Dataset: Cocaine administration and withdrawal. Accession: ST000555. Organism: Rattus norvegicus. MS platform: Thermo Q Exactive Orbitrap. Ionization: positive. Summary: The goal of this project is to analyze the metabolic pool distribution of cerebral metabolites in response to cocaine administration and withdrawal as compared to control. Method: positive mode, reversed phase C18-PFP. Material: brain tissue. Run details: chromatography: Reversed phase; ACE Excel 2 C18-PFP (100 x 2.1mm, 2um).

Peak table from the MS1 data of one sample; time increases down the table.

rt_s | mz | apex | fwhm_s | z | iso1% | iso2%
24 | 209.8 | 3.3e4 | 12 | - | - | -
31 | 154.8 | 1.0e5 | 3 | - | - | -
32 | 308.3 | 4.8e4 | 5 | - | - | -
32 | 348.5 | 3.0e4 | 2 | - | - | -
32 | 595.2 | 3.0e4 | 4 | - | - | -
32 | 428.6 | 2.9e4 | 2 | - | - | -
32 | 216.2 | 2.7e4 | 2 | - | - | -
32 | 517.2 | 2.6e4 | 5 | - | - | -
32 | 641.9 | 2.6e4 | 3 | - | - | -
32 | 551.8 | 2.4e4 | 3 | - | - | -
33 | 205.0 | 5.2e4 | 5 | - | - | -
33 | 530.0 | 4.6e4 | 2 | - | - | -
33 | 487.9 | 4.2e4 | 3 | - | - | -
33 | 431.0 | 3.7e4 | 3 | - | - | -
33 | 623.5 | 3.6e4 | 5 | - | - | -
33 | 543.5 | 3.6e4 | 4 | - | - | -
33 | 513.0 | 3.3e4 | 4 | - | - | -
33 | 247.9 | 8.6e4 | 3 | - | - | -
33 | 176.9 | 6.4e4 | 4 | - | - | -
33 | 414.7 | 6.4e4 | 2 | - | - | -
33 | 400.9 | 5.8e4 | 3 | - | - | -
33 | 260.7 | 5.3e4 | 4 | - | - | -
33 | 416.6 | 5.2e4 | 4 | - | - | -
33 | 444.5 | 4.9e4 | 4 | - | - | -
33 | 318.1 | 4.6e4 | 3 | - | - | -
33 | 332.6 | 4.5e4 | 3 | - | - | -
33 | 529.1 | 3.9e4 | 5 | - | - | -
33 | 204.2 | 3.7e4 | 5 | - | - | -
33 | 473.8 | 3.6e4 | 2 | - | - | -
33 | 473.0 | 3.6e4 | 5 | - | - | -
33 | 474.9 | 3.5e4 | 5 | - | - | -
33 | 432.6 | 3.4e4 | 2 | - | - | -
33 | 557.8 | 3.3e4 | 3 | - | - | -
33 | 572.1 | 3.2e4 | 2 | - | - | -
33 | 501.7 | 3.2e4 | 3 | - | - | -
33 | 440.1 | 3.1e4 | 4 | - | - | -
33 | 459.6 | 2.9e4 | 4 | - | - | -
33 | 438.8 | 2.9e4 | 4 | - | - | -
33 | 86.3 | 2.8e4 | 3 | - | - | -
33 | 264.7 | 2.8e4 | 4 | - | - | -
